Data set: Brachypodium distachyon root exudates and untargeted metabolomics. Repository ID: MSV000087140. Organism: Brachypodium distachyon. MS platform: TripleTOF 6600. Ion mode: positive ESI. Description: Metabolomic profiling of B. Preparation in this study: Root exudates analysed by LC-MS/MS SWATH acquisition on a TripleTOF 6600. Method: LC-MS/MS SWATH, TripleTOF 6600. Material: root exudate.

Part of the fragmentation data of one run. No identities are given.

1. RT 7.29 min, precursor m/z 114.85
• 50.9722 (81)
• 55.0545 (30)
• 55.9337 (89)
• 57.9343 (160)
• 58.0642 (86)
• 58.9874 (129)
• 59.9288 (44)
• 61.0098 (118)
• 62.0186 (74)
• 62.9895 (1000)
• 63.9947 (31)
• 64.9860 (47)
• 65.0016 (28)
• 66.9662 (49)
• 70.0652 (107)
• 70.9571 (45)
• 72.9362 (125)
• 73.9750 (295)
• 74.9812 (454)
• 75.9800 (31)
• 77.0160 (29)
• 78.0119 (171)
• 79.0225 (31)
• 81.9906 (895)
• 82.9931 (224)
• 84.9588 (364)
• 85.9649 (137)
• 86.9561 (31)
• 86.9733 (92)
• 90.0054 (114)
• 100.9891 (75)
• 101.9976 (244)
• 102.9691 (229)
• 103.9720 (27)
• 103.9961 (26)
• 104.9654 (33)

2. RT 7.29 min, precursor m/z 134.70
• 50.9721 (343)
• 55.9345 (40)
• 56.9628 (53)
• 57.9352 (52)
• 58.9875 (1000)
• 59.9852 (48)
• 61.0100 (60)
• 62.0175 (32)
• 62.9897 (933)
• 63.9930 (33)
• 64.9848 (106)
• 72.9369 (107)
• 72.9890 (28)
• 73.9743 (116)
• 74.9774 (432)
• 75.9799 (139)
• 78.0128 (106)
• 81.9898 (315)
• 82.9913 (532)
• 83.9884 (39)
• 84.9584 (120)
• 85.9607 (101)
• 86.0962 (46)
• 86.9560 (136)
• 87.9624 (26)
• 88.9805 (28)
• 90.0040 (40)
• 91.0028 (33)
• 94.0268 (45)
• 101.9957 (125)
• 102.9693 (125)
• 102.9962 (63)
• 103.9708 (65)
• 103.9931 (73)
• 104.9643 (51)
• 119.0328 (76)

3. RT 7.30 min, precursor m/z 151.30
• 53.0136 (25)
• 55.0288 (70)
• 55.9333 (11)
• 57.9340 (18)
• 59.9295 (11)
• 65.0120 (12)
• 72.9368 (78)
• 80.0231 (41)
• 82.0394 (40)
• 87.9046 (14)
• 102.9276 (17)
• 107.0340 (38)
• 109.0507 (22)
• 110.0337 (276)
• 130.9501 (18)
• 134.0450 (16)
• 135.0285 (1000)
• 136.0306 (55)

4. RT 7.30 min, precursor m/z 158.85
• 56.0493 (21)
• 56.9644 (59)
• 57.9330 (19)
• 58.0642 (40)
• 61.0098 (146)
• 62.0166 (39)
• 62.9880 (29)
• 63.9976 (572)
• 65.9927 (19)
• 70.0639 (19)
• 79.0203 (1000)
• 80.0229 (22)
• 81.0157 (23)
• 100.0755 (58)
• 115.0510 (25)
• 117.0552 (14)
• 119.9165 (96)
• 120.9225 (37)
• 130.0630 (67)
• 132.0762 (24)
• 143.0711 (10)
• 146.9402 (17)

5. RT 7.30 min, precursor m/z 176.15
• 55.9341 (32)
• 56.9422 (25)
• 57.9338 (27)
• 58.9875 (44)
• 61.0097 (17)
• 62.9892 (19)
• 63.9976 (17)
• 70.0651 (111)
• 71.9483 (18)
• 72.0777 (14)
• 72.9362 (29)
• 79.0189 (64)
• 94.8997 (19)
• 97.9923 (18)
• 101.0023 (1000)
• 101.9196 (29)
• 101.9461 (25)
• 101.9977 (100)
• 102.9968 (22)
• 104.0462 (15)
• 117.0188 (39)
• 118.9203 (22)
• 119.9160 (32)
• 120.0470 (19)
• 120.9280 (20)
• 121.9067 (28)
• 130.0613 (23)
• 131.0722 (22)
• 132.9444 (25)
• 134.9544 (137)
• 135.0345 (17)
• 135.9471 (31)
• 146.0556 (17)
• 146.9970 (15)
• 163.9515 (19)
• 174.0074 (24)

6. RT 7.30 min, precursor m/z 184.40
• 56.0495 (60)
• 70.0640 (39)
• 72.0790 (20)
• 77.0378 (23)
• 79.0204 (111)
• 84.0800 (20)
• 84.9582 (68)
• 91.0529 (175)
• 95.0476 (47)
• 100.0730 (55)
• 100.9907 (102)
• 101.9977 (52)
• 102.9683 (150)
• 102.9940 (20)
• 103.9396 (52)
• 103.9708 (20)
• 107.0459 (23)
• 108.0284 (120)
• 117.0198 (42)
• 119.0000 (179)
• 119.0481 (89)
• 123.0420 (65)
• 127.0848 (57)
• 130.9499 (191)
• 131.9482 (19)
• 136.0742 (87)
• 144.9659 (34)
• 145.9700 (25)
• 148.0363 (19)
• 159.9893 (27)
• 169.1299 (84)
• 174.0050 (1000)
• 175.0056 (123)
• 175.9994 (43)
• 179.0000 (43)
• 181.9511 (51)

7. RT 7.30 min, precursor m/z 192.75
• 56.0495 (111)
• 56.9653 (22)
• 57.0576 (41)
• 61.0092 (12)
• 70.0648 (254)
• 71.0704 (18)
• 72.0804 (28)
• 72.9356 (18)
• 79.0211 (50)
• 84.0788 (26)
• 86.0585 (49)
• 87.0670 (58)
• 88.0741 (21)
• 100.0745 (1000)
• 100.9134 (19)
• 101.0769 (30)
• 104.9647 (15)
• 108.0094 (87)
• 108.0230 (12)
• 114.0902 (275)
• 115.0911 (16)
• 118.9228 (22)
• 118.9454 (14)
• 119.9169 (55)
• 120.9238 (23)
• 130.9504 (14)
• 132.9465 (13)
• 133.0623 (14)
• 134.0250 (29)
• 134.9746 (12)
• 146.9386 (25)
• 152.0353 (139)
• 174.0040 (87)
• 175.0055 (79)
• 176.0018 (78)
• 189.9813 (190)

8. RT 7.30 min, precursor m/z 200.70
• 56.0495 (157)
• 57.0544 (74)
• 57.9339 (92)
• 61.0086 (66)
• 69.0686 (313)
• 70.0641 (281)
• 71.0687 (87)
• 79.0198 (109)
• 86.0963 (160)
• 88.0372 (181)
• 88.0698 (46)
• 98.0954 (759)
• 100.0748 (772)
• 100.9886 (115)
• 101.0770 (463)
• 103.9230 (47)
• 105.8991 (44)
• 114.0911 (106)
• 115.0918 (119)
• 116.1059 (572)
• 118.9425 (58)
• 119.9144 (113)
• 120.9231 (130)
• 121.9134 (50)
• 122.9183 (44)
• 123.0538 (60)
• 134.9161 (52)
• 135.9455 (199)
• 137.9417 (86)
• 144.0995 (308)
• 153.0348 (52)
• 154.0325 (44)
• 163.9542 (75)
• 174.0052 (45)
• 197.0647 (1000)
• 198.0583 (704)

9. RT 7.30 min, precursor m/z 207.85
• 56.0483 (213)
• 61.0110 (112)
• 63.9963 (157)
• 79.0200 (1000)
• 86.0950 (550)
• 91.0530 (156)
• 94.0657 (161)
• 98.9577 (138)
• 100.0745 (355)
• 111.9660 (131)
• 118.0630 (247)
• 119.0362 (121)
• 119.9133 (168)
• 120.0429 (153)
• 121.0656 (123)
• 125.9814 (419)
• 127.9758 (177)
• 127.9985 (131)
• 130.9614 (142)
• 135.9454 (213)
• 136.0643 (410)
• 136.9220 (124)
• 137.9406 (124)
• 146.0577 (461)
• 148.0567 (351)
• 149.0646 (116)
• 150.0550 (126)
• 152.0375 (197)
• 152.0678 (120)
• 174.0036 (487)
• 175.0037 (144)
• 176.0014 (157)
• 189.9783 (122)
• 193.9382 (220)
• 196.0611 (356)
• 205.9501 (169)

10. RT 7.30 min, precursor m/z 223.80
• 61.0108 (98)
• 62.0187 (75)
• 70.0657 (49)
• 71.0489 (45)
• 79.0202 (121)
• 87.9812 (46)
• 100.0751 (170)
• 100.9873 (49)
• 102.9299 (56)
• 103.0038 (610)
• 104.0043 (101)
• 105.0027 (118)
• 110.0314 (59)
• 125.9341 (73)
• 127.9654 (137)
• 130.9555 (63)
• 134.9536 (59)
• 135.0274 (290)
• 136.0632 (47)
• 141.9541 (43)
• 142.9374 (57)
• 142.9889 (209)
• 146.9930 (472)
• 147.9929 (40)
• 148.9905 (81)
• 150.9463 (78)
• 152.0535 (1000)
• 153.0557 (60)
• 161.0415 (46)
• 174.0011 (115)
• 174.9521 (45)
• 176.0014 (48)
• 196.0598 (221)
• 218.0264 (91)
• 220.0308 (115)
• 222.0954 (377)

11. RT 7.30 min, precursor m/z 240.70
• 70.0634 (13)
• 79.0196 (12)
• 85.9713 (107)
• 86.0948 (27)
• 86.9717 (12)
• 100.0746 (59)
• 102.9686 (13)
• 114.0898 (16)
• 119.0466 (23)
• 123.0417 (17)
• 130.9549 (10)
• 133.9851 (14)
• 135.0271 (11)
• 136.0740 (70)
• 143.1148 (23)
• 147.9518 (11)
• 148.9609 (734)
• 149.9613 (105)
• 150.9576 (136)
• 152.0383 (14)
• 152.0526 (16)
• 153.8912 (11)
• 159.9874 (14)
• 161.0087 (13)
• 163.9842 (1000)
• 164.9854 (133)
• 165.0517 (22)
• 165.9820 (164)
• 168.9148 (17)
• 174.0046 (74)
• 196.0612 (360)
• 197.0602 (11)
• 218.0313 (367)
• 219.0349 (13)
• 220.0286 (15)
• 239.0827 (11)

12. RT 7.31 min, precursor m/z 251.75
• 86.0951 (81)
• 100.0742 (152)
• 103.0529 (43)
• 108.0275 (45)
• 114.0902 (92)
• 119.9157 (222)
• 120.0789 (316)
• 120.9241 (91)
• 121.9117 (81)
• 122.9174 (37)
• 134.9392 (153)
• 134.9530 (52)
• 136.9348 (50)
• 140.9398 (46)
• 143.1167 (52)
• 146.0588 (43)
• 148.0738 (318)
• 152.0370 (65)
• 153.8916 (204)
• 155.8900 (218)
• 157.8873 (86)
• 168.9144 (288)
• 170.9148 (564)
• 172.9108 (307)
• 174.0049 (373)
• 174.9080 (79)
• 175.0051 (52)
• 176.0009 (60)
• 189.9815 (78)
• 196.0612 (1000)
• 197.0642 (60)
• 198.0583 (46)
• 218.0313 (927)
• 219.0320 (210)
• 220.0277 (179)
• 234.0075 (543)

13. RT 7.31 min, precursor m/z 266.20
• 60.0441 (12)
• 86.0958 (16)
• 100.0739 (24)
• 101.9489 (63)
• 101.9965 (23)
• 110.0337 (61)
• 117.0205 (102)
• 118.0212 (16)
• 118.9240 (13)
• 118.9448 (14)
• 119.0182 (15)
• 120.0795 (72)
• 123.0427 (12)
• 133.9473 (16)
• 135.0287 (289)
• 136.0309 (17)
• 136.0736 (42)
• 152.0552 (1000)
• 153.0580 (71)
• 165.0522 (24)
• 165.9572 (27)
• 179.9603 (35)
• 180.9815 (88)
• 181.9517 (13)
• 181.9813 (15)
• 182.0777 (13)
• 182.9784 (23)
• 196.0612 (85)
• 196.9763 (23)
• 249.9780 (12)
• 251.9772 (14)

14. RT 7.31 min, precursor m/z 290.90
• 72.0801 (24)
• 86.0956 (24)
• 100.0742 (34)
• 110.0339 (46)
• 114.0889 (26)
• 118.9171 (42)
• 120.0785 (81)
• 121.9410 (20)
• 130.0477 (42)
• 133.9470 (39)
• 134.9400 (19)
• 135.0291 (247)
• 135.9476 (23)
• 136.0322 (18)
• 136.9214 (46)
• 136.9653 (105)
• 138.9139 (17)
• 138.9618 (55)
• 147.0748 (28)
• 151.9407 (35)
• 152.0550 (1000)
• 153.0574 (83)
• 153.9376 (19)
• 161.0096 (85)
• 163.0064 (16)
• 173.1254 (31)
• 174.0049 (19)
• 196.0611 (197)
• 198.0567 (20)
• 198.9687 (26)
• 214.9787 (50)
• 216.9763 (29)
• 218.0346 (245)
• 219.0327 (40)
• 220.0284 (36)
• 234.0064 (26)

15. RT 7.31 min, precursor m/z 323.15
• 70.0649 (122)
• 72.0799 (248)
• 86.0953 (236)
• 98.9827 (130)
• 100.0750 (123)
• 101.9487 (170)
• 114.0900 (86)
• 136.0621 (182)
• 148.9619 (218)
• 150.9638 (106)
• 152.0545 (94)
• 152.9428 (540)
• 154.9396 (189)
• 163.9845 (911)
• 164.9850 (153)
• 165.9802 (172)
• 170.9139 (228)
• 171.0298 (90)
• 171.1454 (81)
• 172.9109 (168)
• 179.9617 (573)
• 180.9793 (74)
• 185.1605 (140)
• 196.0616 (1000)
• 197.0648 (81)
• 213.1210 (129)
• 218.0305 (696)
• 219.0325 (117)
• 220.0275 (128)
• 234.0083 (649)
• 241.9976 (287)
• 249.9791 (159)
• 251.9796 (261)
• 253.9761 (102)
• 296.0420 (196)
• 309.2015 (113)

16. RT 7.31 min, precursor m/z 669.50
• 86.0959 (88)
• 130.0483 (91)
• 147.0745 (171)
• 152.0551 (484)
• 185.1628 (77)
• 196.0621 (1000)
• 197.0645 (60)
• 218.0401 (447)
• 234.0157 (812)
• 235.0183 (56)
• 236.0128 (84)
• 255.9977 (92)
• 268.1008 (55)
• 271.9711 (83)
• 284.0954 (90)
• 296.0434 (142)
• 306.0588 (86)
• 357.1711 (52)
• 359.2232 (135)
• 375.1825 (186)
• 391.1146 (127)
• 397.1742 (66)
• 413.0861 (746)
• 414.0865 (201)
• 415.0817 (175)
• 429.0633 (406)
• 430.0661 (60)
• 431.0618 (57)
• 445.0310 (86)
• 447.0325 (105)
• 449.0305 (56)
• 451.0483 (72)
• 608.1388 (175)
• 609.1390 (58)
• 610.1345 (58)
• 624.1150 (141)

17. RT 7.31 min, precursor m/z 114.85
• 55.0538 (43)
• 55.9333 (84)
• 57.9339 (133)
• 58.0647 (66)
• 58.9880 (56)
• 59.9298 (52)
• 61.0100 (99)
• 62.0185 (70)
• 62.9898 (1000)
• 64.9844 (29)
• 65.0018 (49)
• 66.9660 (66)
• 70.0642 (96)
• 70.9577 (31)
• 72.0799 (25)
• 72.9366 (104)
• 73.9743 (333)
• 74.9812 (472)
• 75.9812 (56)
• 78.0125 (140)
• 81.9900 (924)
• 82.9920 (232)
• 84.9583 (331)
• 85.9655 (125)
• 86.9571 (30)
• 86.9742 (126)
• 87.9751 (25)
• 88.9831 (31)
• 90.0055 (126)
• 100.9884 (44)
• 101.9969 (288)
• 102.9687 (268)
• 102.9977 (32)
• 103.9701 (38)
• 103.9935 (28)
• 104.9669 (26)

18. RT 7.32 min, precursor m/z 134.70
• 50.9721 (321)
• 55.9343 (32)
• 56.9644 (59)
• 57.9339 (38)
• 58.9876 (1000)
• 59.9850 (35)
• 61.0093 (62)
• 62.0171 (27)
• 62.9893 (870)
• 63.9937 (31)
• 64.9851 (56)
• 72.9369 (77)
• 73.9742 (164)
• 74.9764 (414)
• 75.9793 (128)
• 78.0122 (94)
• 81.9889 (251)
• 82.9914 (486)
• 83.9892 (41)
• 84.9576 (165)
• 85.9596 (148)
• 86.0932 (42)
• 86.9559 (78)
• 86.9716 (44)
• 88.9733 (49)
• 90.0048 (48)
• 91.0039 (45)
• 91.0530 (29)
• 94.0257 (30)
• 101.9956 (111)
• 102.9689 (123)
• 102.9972 (54)
• 103.9707 (48)
• 103.9939 (101)
• 104.9654 (85)
• 119.0325 (47)

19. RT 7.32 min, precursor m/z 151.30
• 53.0136 (26)
• 55.0284 (67)
• 55.9335 (11)
• 56.0480 (13)
• 57.9342 (26)
• 62.9892 (12)
• 65.0126 (13)
• 72.9372 (70)
• 80.0238 (43)
• 82.0397 (44)
• 87.9043 (14)
• 93.0096 (14)
• 102.9278 (14)
• 107.0340 (34)
• 109.0493 (25)
• 110.0332 (271)
• 111.0358 (11)
• 130.9503 (17)
• 134.0442 (20)
• 135.0289 (1000)
• 136.0300 (71)

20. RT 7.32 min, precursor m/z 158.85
• 55.9560 (13)
• 56.0492 (19)
• 56.9647 (60)
• 57.9341 (22)
• 58.0644 (38)
• 61.0102 (142)
• 62.0173 (43)
• 62.9892 (28)
• 63.9970 (536)
• 65.9922 (18)
• 70.0651 (10)
• 79.0203 (1000)
• 80.0228 (24)
• 81.0156 (37)
• 100.0741 (36)
• 115.0530 (10)
• 119.9168 (94)
• 120.9237 (32)
• 130.0624 (62)
• 132.0794 (10)
• 135.9442 (18)
• 146.9386 (20)

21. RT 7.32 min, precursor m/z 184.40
• 56.0487 (60)
• 61.0106 (29)
• 70.0647 (44)
• 72.0797 (42)
• 77.0379 (27)
• 79.0198 (132)
• 84.0803 (21)
• 84.9578 (87)
• 91.0528 (195)
• 95.0469 (45)
• 98.0579 (22)
• 100.0737 (52)
• 100.9882 (65)
• 101.9965 (82)
• 102.9673 (149)
• 102.9994 (30)
• 103.9386 (71)
• 103.9721 (20)
• 104.9467 (21)
• 108.0274 (105)
• 117.0187 (42)
• 118.9998 (147)
• 119.0463 (101)
• 123.0410 (61)
• 127.0853 (52)
• 130.9505 (197)
• 136.0738 (76)
• 144.9645 (25)
• 145.9698 (25)
• 148.0363 (25)
• 169.1301 (95)
• 174.0045 (1000)
• 175.0059 (107)
• 176.0027 (44)
• 179.0023 (47)
• 181.9509 (86)

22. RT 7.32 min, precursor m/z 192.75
• 56.0495 (115)
• 56.9636 (27)
• 57.0568 (37)
• 61.0096 (16)
• 70.0647 (204)
• 71.0702 (19)
• 72.0806 (24)
• 72.9355 (16)
• 79.0206 (49)
• 84.0784 (27)
• 86.0584 (41)
• 87.0674 (56)
• 88.0738 (15)
• 100.0749 (1000)
• 100.9898 (11)
• 101.0768 (38)
• 102.9680 (11)
• 108.0102 (56)
• 114.0896 (274)
• 118.9224 (17)
• 118.9448 (13)
• 119.9166 (59)
• 120.0014 (12)
• 120.9243 (19)
• 130.9505 (16)
• 131.9520 (11)
• 132.9468 (15)
• 133.0617 (12)
• 134.0240 (22)
• 134.9761 (13)
• 146.9397 (26)
• 152.0354 (131)
• 174.0041 (77)
• 175.0043 (50)
• 176.0019 (82)
• 189.9807 (147)

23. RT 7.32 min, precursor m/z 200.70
• 56.0496 (210)
• 57.9328 (125)
• 61.0102 (45)
• 69.0690 (265)
• 70.0643 (243)
• 71.0684 (68)
• 72.0790 (45)
• 79.0193 (84)
• 86.0601 (53)
• 86.0945 (137)
• 87.0638 (62)
• 88.0379 (236)
• 98.0957 (777)
• 99.0979 (47)
• 100.0744 (704)
• 100.9885 (58)
• 101.0782 (454)
• 103.9198 (71)
• 114.0915 (175)
• 115.0935 (132)
• 116.1069 (646)
• 118.9440 (69)
• 119.9165 (104)
• 120.9224 (109)
• 123.0548 (69)
• 135.9479 (207)
• 137.9419 (84)
• 144.1005 (305)
• 153.0391 (53)
• 154.0308 (43)
• 156.1348 (43)
• 163.9509 (66)
• 174.0028 (55)
• 189.9822 (45)
• 197.0642 (1000)
• 198.0586 (630)

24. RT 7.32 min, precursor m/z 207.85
• 56.0491 (182)
• 57.9338 (133)
• 70.0650 (190)
• 79.0206 (1000)
• 86.0959 (393)
• 91.0525 (161)
• 94.0622 (170)
• 98.9641 (199)
• 100.0734 (315)
• 106.0655 (134)
• 118.0608 (248)
• 119.9138 (137)
• 120.0430 (166)
• 121.0605 (320)
• 125.9830 (353)
• 127.0025 (144)
• 127.9767 (298)
• 127.9970 (146)
• 130.9600 (133)
• 132.0421 (168)
• 135.9461 (244)
• 136.0603 (315)
• 146.0568 (415)
• 148.0635 (245)
• 149.0584 (131)
• 150.0488 (151)
• 150.0598 (140)
• 152.0334 (140)
• 159.9862 (177)
• 174.0035 (506)
• 174.0511 (143)
• 188.0176 (140)
• 193.9439 (264)
• 194.0424 (138)
• 196.0610 (430)
• 205.9507 (159)

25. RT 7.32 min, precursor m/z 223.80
• 61.0096 (71)
• 70.0643 (57)
• 72.9352 (51)
• 79.0185 (105)
• 100.0733 (184)
• 102.9304 (50)
• 103.0046 (538)
• 105.0007 (83)
• 105.0654 (52)
• 110.0310 (145)
• 114.0918 (55)
• 125.9341 (64)
• 127.9665 (147)
• 130.9586 (117)
• 134.0932 (63)
• 135.0274 (519)
• 136.0634 (56)
• 142.9395 (125)
• 142.9883 (247)
• 145.0191 (72)
• 146.9386 (51)
• 146.9927 (284)
• 147.9967 (52)
• 148.9905 (73)
• 152.0555 (1000)
• 153.0549 (66)
• 174.0040 (136)
• 174.9475 (58)
• 175.0041 (50)
• 196.0595 (261)
• 197.0584 (53)
• 205.9630 (58)
• 218.0272 (86)
• 219.0353 (80)
• 220.0323 (92)
• 222.0907 (324)

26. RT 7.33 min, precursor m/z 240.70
• 70.0658 (15)
• 84.9580 (12)
• 85.9717 (128)
• 86.0940 (16)
• 87.9699 (12)
• 88.0370 (11)
• 91.0534 (19)
• 100.0743 (38)
• 102.9679 (19)
• 114.0894 (12)
• 119.0471 (28)
• 123.0431 (32)
• 130.9556 (11)
• 133.9356 (10)
• 133.9861 (12)
• 136.0740 (95)
• 143.1157 (24)
• 148.9609 (696)
• 149.9616 (90)
• 150.9576 (131)
• 152.0543 (20)
• 153.8906 (10)
• 159.9870 (11)
• 161.0072 (13)
• 163.9841 (1000)
• 164.9845 (128)
• 165.0495 (26)
• 165.9809 (162)
• 168.9148 (19)
• 174.0033 (71)
• 188.0178 (13)
• 196.0619 (281)
• 218.0304 (298)
• 219.0309 (23)
• 220.0267 (11)

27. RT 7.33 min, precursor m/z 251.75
• 86.0944 (93)
• 100.0749 (177)
• 114.0897 (94)
• 119.9160 (208)
• 120.0790 (236)
• 120.9223 (122)
• 121.9112 (70)
• 130.9515 (56)
• 134.9382 (160)
• 134.9527 (86)
• 136.0721 (71)
• 136.9330 (62)
• 140.9421 (52)
• 143.1148 (80)
• 146.0571 (51)
• 148.0738 (282)
• 152.0353 (55)
• 153.8913 (208)
• 155.8902 (210)
• 157.8878 (81)
• 159.9886 (44)
• 168.9143 (302)
• 170.9137 (513)
• 172.9103 (329)
• 174.0037 (320)
• 174.9064 (107)
• 176.0011 (75)
• 188.0206 (44)
• 189.9827 (75)
• 196.0612 (1000)
• 197.0627 (56)
• 198.0576 (47)
• 218.0304 (866)
• 219.0325 (178)
• 220.0265 (179)
• 234.0069 (480)

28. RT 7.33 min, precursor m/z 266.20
• 60.0438 (10)
• 86.0962 (16)
• 100.0747 (20)
• 101.9485 (59)
• 101.9968 (35)
• 110.0333 (57)
• 117.0205 (132)
• 118.0211 (22)
• 118.9229 (10)
• 118.9446 (27)
• 119.0175 (22)
• 120.0791 (91)
• 123.0412 (11)
• 133.9447 (13)
• 135.0289 (278)
• 136.0309 (17)
• 136.0742 (39)
• 152.0553 (1000)
• 153.0568 (71)
• 165.0518 (26)
• 165.9569 (36)
• 179.9616 (38)
• 180.9810 (136)
• 181.9518 (20)
• 181.9811 (20)
• 182.0799 (11)
• 182.9774 (31)
• 196.0614 (94)
• 196.9727 (37)
• 249.9763 (10)
• 251.9775 (12)

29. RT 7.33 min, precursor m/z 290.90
• 72.0797 (21)
• 86.0959 (23)
• 100.0734 (34)
• 110.0335 (46)
• 114.0900 (20)
• 118.9159 (32)
• 120.0794 (82)
• 121.9422 (17)
• 130.0481 (39)
• 133.9460 (33)
• 134.9396 (22)
• 135.0285 (218)
• 135.9458 (26)
• 136.9204 (41)
• 136.9654 (89)
• 138.9620 (40)
• 147.0742 (24)
• 148.9698 (20)
• 151.9413 (35)
• 152.0551 (1000)
• 153.0568 (79)
• 153.9363 (17)
• 161.0094 (69)
• 173.1257 (26)
• 174.0357 (16)
• 196.0617 (184)
• 198.0560 (16)
• 198.9665 (26)
• 202.1050 (21)
• 214.9783 (41)
• 216.0613 (19)
• 216.9759 (24)
• 218.0351 (243)
• 219.0319 (39)
• 220.0280 (35)
• 234.0069 (19)

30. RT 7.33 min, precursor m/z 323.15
• 70.0642 (107)
• 72.0802 (223)
• 74.9301 (77)
• 86.0957 (300)
• 98.9826 (104)
• 100.0751 (121)
• 101.9491 (175)
• 134.9383 (80)
• 136.0646 (218)
• 148.9604 (211)
• 150.9642 (112)
• 152.0534 (103)
• 152.9435 (567)
• 154.9399 (201)
• 163.9843 (896)
• 164.9850 (154)
• 165.9812 (172)
• 170.9139 (214)
• 171.0285 (80)
• 171.1458 (79)
• 172.9110 (134)
• 179.9612 (545)
• 185.1625 (152)
• 196.0614 (1000)
• 197.0622 (77)
• 213.1193 (151)
• 218.0310 (738)
• 219.0327 (137)
• 220.0297 (106)
• 234.0065 (568)
• 241.9977 (250)
• 249.9790 (173)
• 251.9798 (287)
• 253.9778 (108)
• 296.0417 (196)
• 309.2007 (80)

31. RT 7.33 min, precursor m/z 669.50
• 86.0961 (88)
• 130.0484 (92)
• 147.0745 (167)
• 152.0553 (516)
• 185.1620 (79)
• 196.0619 (1000)
• 197.0650 (60)
• 218.0392 (443)
• 234.0157 (805)
• 235.0174 (59)
• 236.0139 (76)
• 255.9983 (90)
• 268.1009 (56)
• 271.9709 (80)
• 284.0958 (89)
• 296.0440 (129)
• 306.0596 (83)
• 322.0500 (56)
• 357.1712 (53)
• 359.2236 (122)
• 375.1815 (177)
• 391.1140 (127)
• 397.1754 (64)
• 413.0859 (761)
• 414.0881 (183)
• 415.0829 (171)
• 429.0630 (383)
• 430.0659 (59)
• 445.0334 (81)
• 447.0346 (102)
• 449.0286 (53)
• 451.0481 (70)
• 608.1392 (177)
• 609.1418 (60)
• 610.1343 (53)
• 624.1158 (141)

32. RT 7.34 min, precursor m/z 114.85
• 50.9715 (23)
• 55.0539 (46)
• 55.9334 (71)
• 57.9340 (156)
• 58.0644 (78)
• 58.9874 (51)
• 59.9295 (68)
• 61.0094 (114)
• 62.0174 (57)
• 62.9897 (1000)
• 64.9848 (35)
• 65.0025 (36)
• 66.9657 (52)
• 70.0651 (106)
• 70.9571 (50)
• 71.9291 (24)
• 72.9361 (105)
• 73.9748 (346)
• 74.9813 (465)
• 75.9796 (32)
• 78.0130 (112)
• 81.9899 (882)
• 82.9917 (229)
• 84.9587 (275)
• 85.9660 (132)
• 86.9738 (111)
• 87.9749 (27)
• 88.9843 (33)
• 90.0055 (144)
• 100.0755 (22)
• 100.9900 (47)
• 101.9973 (291)
• 102.9691 (321)
• 102.9987 (32)
• 103.9692 (32)
• 105.0462 (26)

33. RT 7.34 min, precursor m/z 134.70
• 50.9719 (354)
• 55.9326 (37)
• 56.9636 (45)
• 57.9335 (57)
• 58.9875 (1000)
• 59.9844 (30)
• 61.0100 (77)
• 62.9895 (787)
• 63.9949 (46)
• 64.9852 (62)
• 72.9360 (81)
• 72.9892 (30)
• 73.9744 (145)
• 74.9772 (401)
• 75.9798 (106)
• 78.0119 (98)
• 81.9896 (300)
• 82.9900 (509)
• 83.9895 (28)
• 84.9578 (146)
• 85.9637 (93)
• 86.0933 (35)
• 86.9550 (67)
• 86.9726 (64)
• 87.9631 (46)
• 88.9724 (47)
• 90.0059 (55)
• 91.0046 (51)
• 101.9956 (115)
• 102.9681 (124)
• 102.9902 (42)
• 102.9994 (31)
• 103.9678 (48)
• 103.9940 (75)
• 104.9643 (93)
• 119.0327 (58)

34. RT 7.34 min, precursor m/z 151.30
• 53.0131 (22)
• 55.0292 (59)
• 57.9344 (21)
• 59.9294 (11)
• 62.9890 (11)
• 65.0122 (12)
• 72.9361 (56)
• 74.9336 (10)
• 80.0239 (44)
• 82.0405 (38)
• 84.0440 (12)
• 84.9565 (10)
• 87.9046 (12)
• 93.0075 (22)
• 102.9264 (13)
• 103.9406 (11)
• 107.0349 (43)
• 108.0282 (11)
• 109.0507 (15)
• 110.0337 (269)
• 130.9504 (15)
• 134.0447 (17)
• 135.0291 (1000)
• 135.9247 (11)
• 136.0308 (47)

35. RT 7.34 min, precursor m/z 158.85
• 56.0498 (23)
• 56.9643 (48)
• 57.9338 (33)
• 58.0644 (36)
• 61.0106 (132)
• 62.0174 (44)
• 62.9888 (25)
• 63.9975 (550)
• 65.9933 (15)
• 70.0657 (14)
• 79.0208 (1000)
• 80.0223 (18)
• 81.0153 (42)
• 100.0741 (41)
• 119.9172 (99)
• 120.9245 (36)
• 130.0616 (13)
• 135.9449 (16)
• 143.0675 (12)
• 146.9399 (15)

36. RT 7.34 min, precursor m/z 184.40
• 56.0496 (57)
• 61.0098 (27)
• 63.9963 (26)
• 70.0647 (42)
• 72.0797 (19)
• 77.0374 (31)
• 79.0209 (133)
• 84.0801 (19)
• 84.9584 (85)
• 85.9643 (21)
• 91.0535 (148)
• 95.0473 (38)
• 100.0738 (38)
• 100.9900 (72)
• 101.9974 (71)
• 102.9685 (132)
• 102.9984 (32)
• 103.9408 (49)
• 108.0272 (131)
• 117.0196 (56)
• 119.0005 (162)
• 119.0480 (69)
• 123.0415 (77)
• 127.0850 (71)
• 130.9510 (193)
• 136.0731 (71)
• 144.9653 (37)
• 145.9738 (27)
• 148.0354 (23)
• 159.9870 (20)
• 169.1308 (129)
• 174.0052 (1000)
• 175.0062 (118)
• 176.0013 (56)
• 179.0013 (42)
• 181.9506 (73)

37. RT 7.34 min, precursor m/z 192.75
• 56.0495 (109)
• 56.9648 (20)
• 57.0568 (38)
• 61.0099 (18)
• 70.0649 (231)
• 71.0717 (18)
• 72.0806 (28)
• 72.9356 (16)
• 79.0197 (34)
• 84.0805 (35)
• 86.0598 (49)
• 87.0664 (68)
• 96.0797 (12)
• 100.0750 (1000)
• 100.9116 (11)
• 100.9888 (10)
• 101.0781 (30)
• 104.9670 (10)
• 108.0102 (62)
• 108.0263 (13)
• 114.0899 (267)
• 118.9220 (13)
• 118.9454 (11)
• 119.9168 (62)
• 120.0001 (10)
• 120.9247 (12)
• 130.9516 (18)
• 132.9488 (12)
• 134.0244 (25)
• 146.9411 (25)
• 148.0816 (13)
• 152.0363 (140)
• 174.0055 (76)
• 175.0064 (76)
• 176.0020 (74)
• 189.9818 (169)

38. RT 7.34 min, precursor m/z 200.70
• 56.0499 (255)
• 57.0534 (64)
• 57.9349 (140)
• 61.0104 (47)
• 69.0703 (321)
• 70.0639 (217)
• 71.0687 (104)
• 72.9356 (70)
• 79.0201 (98)
• 86.0955 (121)
• 87.0698 (74)
• 88.0389 (277)
• 98.0957 (797)
• 100.0750 (816)
• 100.9889 (49)
• 101.0770 (509)
• 103.9226 (50)
• 105.0458 (58)
• 110.0038 (42)
• 114.0893 (218)
• 115.0910 (160)
• 116.1058 (585)
• 118.9445 (52)
• 119.9158 (94)
• 120.9249 (145)
• 123.0536 (63)
• 135.9431 (153)
• 137.9418 (57)
• 144.0991 (385)
• 153.0378 (53)
• 163.9512 (61)
• 174.0024 (55)
• 193.9770 (41)
• 197.0664 (1000)
• 198.0580 (719)
• 199.0618 (60)

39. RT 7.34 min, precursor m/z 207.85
• 56.0483 (210)
• 57.9341 (236)
• 63.9963 (198)
• 79.0212 (1000)
• 86.0940 (722)
• 91.0535 (193)
• 94.0659 (216)
• 98.9601 (231)
• 100.0735 (473)
• 105.0693 (192)
• 117.0542 (198)
• 118.0629 (441)
• 119.9142 (202)
• 120.0428 (326)
• 121.0638 (594)
• 125.9835 (686)
• 127.9791 (208)
• 127.9961 (237)
• 130.9572 (301)
• 132.0435 (191)
• 132.0976 (203)
• 134.9185 (177)
• 134.9380 (210)
• 135.9466 (311)
• 136.0588 (448)
• 141.9712 (219)
• 146.0579 (576)
• 148.0585 (234)
• 149.0601 (186)
• 150.0540 (175)
• 152.0316 (207)
• 159.9884 (233)
• 174.0047 (659)
• 188.0234 (219)
• 196.0606 (675)
• 205.9540 (213)

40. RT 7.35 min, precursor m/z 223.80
• 61.0096 (125)
• 62.0178 (72)
• 79.0200 (124)
• 100.0744 (201)
• 100.9892 (61)
• 103.0062 (903)
• 104.0053 (121)
• 105.0026 (94)
• 105.0684 (66)
• 110.0325 (95)
• 114.0908 (61)
• 126.9602 (62)
• 127.9698 (65)
• 128.9446 (97)
• 129.9536 (75)
• 130.9590 (91)
• 132.9419 (81)
• 135.0273 (432)
• 142.9401 (85)
• 142.9880 (296)
• 146.9958 (515)
• 147.9949 (70)
• 148.9902 (75)
• 150.9478 (72)
• 152.0542 (1000)
• 153.0587 (61)
• 174.0049 (190)
• 174.9476 (64)
• 196.0585 (284)
• 205.9522 (59)
• 218.0317 (77)
• 219.0363 (109)
• 220.0346 (252)
• 221.1250 (73)
• 221.9730 (63)
• 222.0972 (507)
